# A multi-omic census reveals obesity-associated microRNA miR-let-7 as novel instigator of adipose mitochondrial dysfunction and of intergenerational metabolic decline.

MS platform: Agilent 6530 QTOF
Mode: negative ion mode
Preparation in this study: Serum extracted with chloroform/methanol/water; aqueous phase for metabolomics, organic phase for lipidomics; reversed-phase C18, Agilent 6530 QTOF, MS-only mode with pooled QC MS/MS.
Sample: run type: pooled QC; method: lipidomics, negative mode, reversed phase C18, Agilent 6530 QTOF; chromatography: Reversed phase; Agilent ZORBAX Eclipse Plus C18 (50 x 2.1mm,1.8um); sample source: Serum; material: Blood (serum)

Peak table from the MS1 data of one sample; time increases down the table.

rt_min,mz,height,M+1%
12.31,309.172,9.4e2,-
12.31,833.011,1.1e3,-
12.31,101.018,1.0e3,-
12.32,695.007,9.7e2,-
12.32,529.005,9.2e2,-
12.32,276.994,1.2e3,-
12.32,179.057,9.3e2,-
12.32,717.036,8.7e2,-
12.33,469.204,1.2e3,-
12.33,100.998,1.2e3,-
12.33,356.969,8.5e2,-
12.33,447.029,1.5e3,-
12.33,581.040,1.1e3,-
12.33,745.021,8.7e2,-
12.33,464.137,8.6e2,-
12.33,636.016,8.4e2,-
12.34,283.030,1.5e3,-
12.34,198.976,1.2e3,-
12.34,441.001,1.1e3,-
12.34,915.011,9.4e2,-
12.35,240.978,1.1e3,-
12.35,663.041,8.7e2,-
12.35,449.017,8.3e2,-
12.35,291.197,1.4e3,-
12.35,610.986,8.3e2,-
12.35,155.001,1.7e3,-
12.35,522.999,1.1e3,-
12.35,531.005,8.8e2,-
12.36,387.189,1.6e3,-
12.36,225.023,1.2e3,-
12.36,580.395,1.0e3,-
12.37,936.994,9.1e2,-
12.37,472.005,1.0e3,-
12.37,400.144,8.8e2,-
12.38,961.045,1.3e3,-
12.38,217.121,9.8e2,-
12.38,504.999,1.2e3,-
12.38,253.032,1.1e3,-
12.38,695.008,1.1e3,-
12.38,529.013,9.1e2,-
12.38,375.177,8.8e2,-
12.38,307.027,1.1e3,-
12.39,469.204,1.2e3,-
12.39,374.993,9.0e2,-
12.39,311.167,9.0e2,-
12.40,305.161,1.9e3,-
12.40,1647.985,1.0e3,-
12.40,1079.988,1.0e3,72
12.40,663.036,8.5e2,-
12.40,248.961,1.8e3,-
12.40,446.981,1.3e3,-
12.40,656.882,1.1e3,-
12.40,113.072,1.8e3,-
12.40,805.987,1.3e3,-
12.40,983.005,1.3e3,-
12.40,308.004,8.7e2,-
12.41,383.176,1.2e3,-
12.41,441.000,1.1e3,-
12.41,792.857,9.9e2,-
12.41,277.186,1.1e3,-
12.41,113.102,9.9e2,-
12.41,1079.981,8.8e2,-
12.42,197.050,2.0e3,-
12.42,684.979,1.2e3,-
12.42,101.000,1.2e3,-
12.42,520.968,1.1e3,-
12.42,611.006,9.4e2,-
12.43,253.032,1.1e3,-
12.43,307.026,1.1e3,-
12.43,256.235,1.1e3,-
12.43,217.122,1.0e3,-
12.43,389.290,1.0e3,-
12.43,777.010,9.4e2,-
12.43,150.999,8.9e2,-
12.44,554.008,1.0e3,-
12.44,159.077,1.3e3,-
12.44,611.017,8.2e2,-
12.45,387.232,1.2e3,-
12.45,867.006,8.5e2,-
12.45,383.174,1.6e3,-
12.45,101.017,9.4e2,-
12.45,209.003,9.7e2,-
12.46,792.026,1.1e3,-
12.46,374.996,9.7e2,-
12.46,203.030,8.5e2,-
12.46,511.017,1.1e3,-
12.47,221.004,8.4e2,-
12.47,605.002,1.0e3,-
12.47,400.146,9.0e2,-
12.48,365.030,1.3e3,-
12.48,100.998,9.8e2,-
12.48,301.007,9.5e2,-
12.48,717.038,9.0e2,-
12.48,160.975,1.4e3,-
12.48,240.979,9.6e2,-
12.48,203.032,8.6e2,-
12.49,799.025,8.3e2,-
12.49,580.394,1.2e3,-
12.49,613.009,1.0e3,-
12.49,635.034,9.7e2,-
12.50,456.997,1.2e3,-
12.50,358.999,1.1e3,-
12.50,687.005,1.0e3,-
12.50,389.031,1.5e3,-
12.50,487.303,8.4e2,-
12.50,198.974,1.2e3,-
12.50,792.027,1.0e3,-
12.50,472.005,1.0e3,-
12.51,101.001,1.3e3,-
12.51,288.011,1.9e3,-
12.51,387.185,1.8e3,-
12.51,441.000,1.2e3,-
12.52,438.968,1.3e3,-
12.52,602.975,1.3e3,-
12.52,387.238,1.1e3,-
12.52,225.022,1.0e3,-
12.52,813.014,9.5e2,-
12.52,209.006,9.1e2,-
12.53,225.995,1.1e3,-
12.53,203.030,8.5e2,-
12.54,417.036,1.5e3,-
12.54,772.998,1.5e3,-
12.54,307.029,1.4e3,-
12.54,276.994,1.3e3,-
12.54,539.002,1.3e3,-
12.54,717.038,8.8e2,-
12.54,611.015,8.6e2,-
12.55,197.048,1.5e3,-
12.55,529.015,1.2e3,-
12.55,119.156,1.2e3,-
12.55,358.993,1.2e3,-
12.55,134.047,9.2e2,-
12.55,287.994,1.8e3,-
12.55,300.010,1.6e3,-
12.55,288.026,1.5e3,-
12.55,447.019,1.4e3,-
12.55,253.217,1.1e3,-
12.55,265.149,1.2e3,-
12.55,554.011,1.0e3,-
12.56,160.978,1.2e3,-
12.56,551.213,8.8e2,-
12.56,636.016,8.3e2,-
12.56,613.007,1.2e3,-
12.57,98.940,1.2e3,-
12.57,376.100,8.4e2,-
12.57,155.002,1.4e3,-
12.57,217.122,1.0e3,-
12.57,277.183,1.3e3,-
12.57,253.033,1.0e3,-
12.57,113.102,8.7e2,-
12.58,101.000,1.3e3,-
12.58,390.003,1.7e3,-
12.58,520.968,1.2e3,-
12.59,253.030,9.0e2,-
12.59,358.997,1.2e3,-
12.59,687.002,1.1e3,-
12.59,560.990,9.1e2,-
12.59,389.290,8.4e2,-
12.59,581.037,1.1e3,-
12.59,642.999,8.4e2,-
12.60,469.206,1.3e3,-
12.60,121.031,1.2e3,-
12.60,766.979,1.0e3,-
12.60,159.077,1.3e3,-
12.60,1175.776,1.2e3,-
12.60,159.110,8.7e2,-
12.61,283.035,1.6e3,-
12.61,983.003,1.1e3,-
12.62,256.237,9.8e2,-
12.62,341.109,8.6e2,-
12.62,724.999,8.2e2,-
12.62,839.027,9.2e2,-
12.62,307.998,8.5e2,-
12.62,504.998,1.1e3,-
12.62,440.995,1.0e3,-
12.62,203.030,9.1e2,-
12.62,949.009,8.5e2,-
12.62,415.308,8.4e2,-
12.63,321.001,1.9e3,-
12.63,529.034,1.2e3,-
12.63,159.111,8.5e2,-
12.63,221.001,8.3e2,-
12.63,217.122,1.0e3,-
12.63,422.134,9.5e2,-
12.64,335.034,1.3e3,-
12.64,642.993,1.1e3,-
12.64,438.964,9.1e2,-
12.64,225.025,1.3e3,-
12.64,487.307,9.5e2,-
12.64,374.994,9.0e2,-
12.64,880.045,9.0e2,-
12.64,159.108,8.2e2,-
12.64,447.020,1.5e3,-
12.64,522.999,9.4e2,-
12.65,365.030,1.4e3,-
12.65,387.239,1.2e3,-
12.65,277.186,1.2e3,-
12.65,635.039,1.0e3,-
12.65,113.100,9.6e2,-
12.65,611.014,8.8e2,-
12.65,663.032,8.8e2,-
12.65,422.996,8.3e2,-
12.66,766.982,9.8e2,-
12.66,539.000,1.7e3,-
12.66,446.981,1.2e3,-
12.67,307.030,1.2e3,-
12.67,636.011,9.4e2,-
12.67,155.001,1.5e3,-
12.67,387.186,1.7e3,-
12.67,100.998,1.4e3,-
12.67,472.006,1.1e3,-
12.68,341.110,1.0e3,-
12.68,446.209,8.6e2,-
12.68,467.304,1.3e3,-
12.68,253.032,1.2e3,-
12.68,469.205,1.1e3,-
12.68,282.976,1.1e3,-
12.68,531.008,8.4e2,-
12.69,159.077,1.3e3,-
12.69,522.995,9.5e2,62
12.69,308.004,8.3e2,-
12.69,209.005,1.1e3,-
12.69,352.213,1.0e3,-
12.69,457.001,9.7e2,-
12.69,693.004,9.2e2,-
12.69,227.201,9.0e2,-
12.69,956.983,1.4e3,-
12.69,874.028,8.6e2,-
12.70,447.018,1.4e3,-
12.70,504.997,1.1e3,-
12.70,233.030,8.8e2,-
12.70,465.016,9.6e2,-
12.70,203.033,9.6e2,-
12.71,587.002,1.5e3,-
12.71,1079.986,8.4e2,-
12.71,656.883,8.3e2,-
12.71,308.001,8.3e2,-
12.71,469.210,1.2e3,-
12.71,551.216,1.1e3,-
12.71,155.030,1.0e3,-
12.71,113.989,1.1e3,-
12.72,221.001,8.4e2,-
12.73,279.233,1.4e3,-
12.73,59.098,1.2e3,-
12.73,605.001,1.0e3,-
12.73,209.008,1.0e3,-
12.73,848.985,9.1e2,-
12.73,792.860,8.3e2,-
12.74,447.031,1.5e3,-
12.74,446.981,1.1e3,-
12.74,523.003,1.1e3,-
12.74,422.129,1.1e3,-
12.74,467.306,1.1e3,-
12.74,417.037,1.5e3,-
12.74,813.018,1.1e3,-
12.74,160.980,1.1e3,-
12.74,319.232,8.8e2,-
12.75,276.992,1.4e3,-
12.75,101.001,1.3e3,-
12.75,387.236,1.2e3,-
12.75,271.087,1.0e3,-
12.76,358.995,1.2e3,-
12.76,629.026,8.5e2,-
12.76,471.032,1.3e3,-
12.76,867.009,1.1e3,-
12.76,440.998,1.2e3,-
12.76,356.965,1.0e3,-
12.77,695.005,1.0e3,-
12.77,449.015,9.3e2,-
12.77,400.146,8.4e2,-
12.77,613.009,1.3e3,-
12.77,520.969,1.3e3,-
12.77,472.010,1.1e3,-
12.77,464.134,1.0e3,-
12.77,225.024,1.0e3,-
12.78,504.998,1.1e3,-
12.78,240.100,9.4e2,-
12.78,307.030,1.1e3,-
12.79,305.219,1.9e3,-
12.79,383.176,1.4e3,-
12.79,636.017,8.3e2,-
12.79,1079.974,8.5e2,-
12.80,520.966,1.2e3,-
12.80,240.981,1.0e3,-
12.80,389.291,9.7e2,-
12.80,806.998,9.3e2,-
12.80,520.907,9.2e2,-
12.80,554.014,9.1e2,-
12.80,687.006,8.7e2,-
12.80,642.995,8.4e2,-
12.80,839.028,1.2e3,-
12.80,527.446,1.1e3,-
12.80,656.884,8.7e2,-
12.80,301.006,8.6e2,-
12.81,446.979,1.3e3,-
12.81,358.993,9.3e2,-
12.81,283.031,1.6e3,-
12.81,581.040,1.1e3,-
12.82,937.001,9.2e2,-
12.82,1037.018,1.2e3,-
12.83,197.051,1.9e3,-
12.83,240.098,1.4e3,-
12.83,209.004,9.5e2,-
12.83,218.007,1.9e3,-
12.83,456.997,9.7e2,-
12.83,695.005,9.5e2,-
12.83,610.984,1.1e3,-
12.83,487.303,9.3e2,-
12.84,159.079,1.2e3,-
12.84,611.038,8.4e2,-
12.84,374.995,9.5e2,-
12.84,159.112,8.6e2,-
12.85,447.030,1.6e3,-
12.85,277.186,1.4e3,-
12.85,467.302,1.3e3,-
12.85,687.006,9.9e2,-
12.86,358.997,1.2e3,-
12.86,523.001,1.1e3,-
12.86,225.026,9.6e2,-
12.86,1079.991,8.8e2,-
12.86,717.027,8.7e2,-
12.86,240.978,1.1e3,-
12.86,867.010,1.0e3,-
12.86,724.997,9.0e2,-
12.87,101.000,1.4e3,-
12.87,783.025,1.2e3,-
12.87,718.019,8.4e2,-
12.87,527.445,1.0e3,-
12.87,663.036,9.5e2,-
12.87,464.138,9.4e2,-
12.88,403.001,1.9e3,-
12.88,308.000,1.1e3,-
12.88,529.002,1.3e3,-
12.88,684.977,1.2e3,-
12.88,611.005,1.0e3,-
12.88,301.008,1.0e3,-
12.88,695.011,9.7e2,-
12.88,539.004,1.3e3,-
12.88,256.236,1.2e3,-
12.88,732.991,8.8e2,-
12.88,613.014,8.6e2,-
12.88,150.999,8.3e2,-
12.89,485.006,1.9e3,-
12.89,554.010,1.0e3,-
12.89,307.032,9.9e2,-
12.89,839.027,9.8e2,-
12.89,936.995,8.5e2,-
12.90,155.029,8.7e2,-
12.90,403.005,2.0e3,-
12.90,307.027,1.4e3,-
12.90,684.985,9.0e2,-
12.91,469.206,1.3e3,-
12.91,604.994,1.1e3,-
12.91,341.108,9.8e2,-
12.91,293.176,1.7e3,-
12.91,522.996,9.2e2,-
12.91,308.004,1.0e3,-
12.92,581.043,9.1e2,-
12.92,895.011,8.8e2,-
12.92,472.006,1.3e3,-
12.92,134.046,9.4e2,-
12.92,915.014,9.1e2,-
12.93,198.976,1.5e3,-
12.93,227.203,1.0e3,-
12.93,240.981,1.0e3,-
12.93,159.112,8.7e2,-
12.94,447.031,1.5e3,-
12.94,446.981,1.5e3,-
12.94,59.098,1.3e3,-
12.94,389.030,1.5e3,-
12.94,307.998,9.6e2,-
12.94,775.010,8.6e2,-
12.94,446.204,8.6e2,-
12.95,403.004,1.8e3,-
12.95,629.019,8.4e2,-
12.95,113.989,1.2e3,-
12.95,225.026,9.3e2,-
12.95,792.860,8.9e2,-
12.96,553.033,1.3e3,-
12.96,160.975,1.1e3,-
12.96,358.999,9.0e2,-
12.96,100.999,1.6e3,-
12.96,687.001,8.4e2,-
12.97,417.036,1.6e3,-
12.97,783.021,1.3e3,-
12.97,389.288,8.8e2,-
12.98,751.008,1.6e3,-
12.98,101.019,9.3e2,-
12.98,217.123,9.3e2,-
12.98,265.148,1.2e3,-
12.98,440.999,1.1e3,-
12.98,447.018,1.6e3,-
12.98,253.217,1.3e3,-
12.98,605.003,1.0e3,-
12.99,307.997,9.4e2,-
12.99,611.011,1.1e3,-
12.99,580.396,1.0e3,-
12.99,203.031,1.0e3,-
13.00,212.101,8.5e2,-
13.00,805.988,1.3e3,-
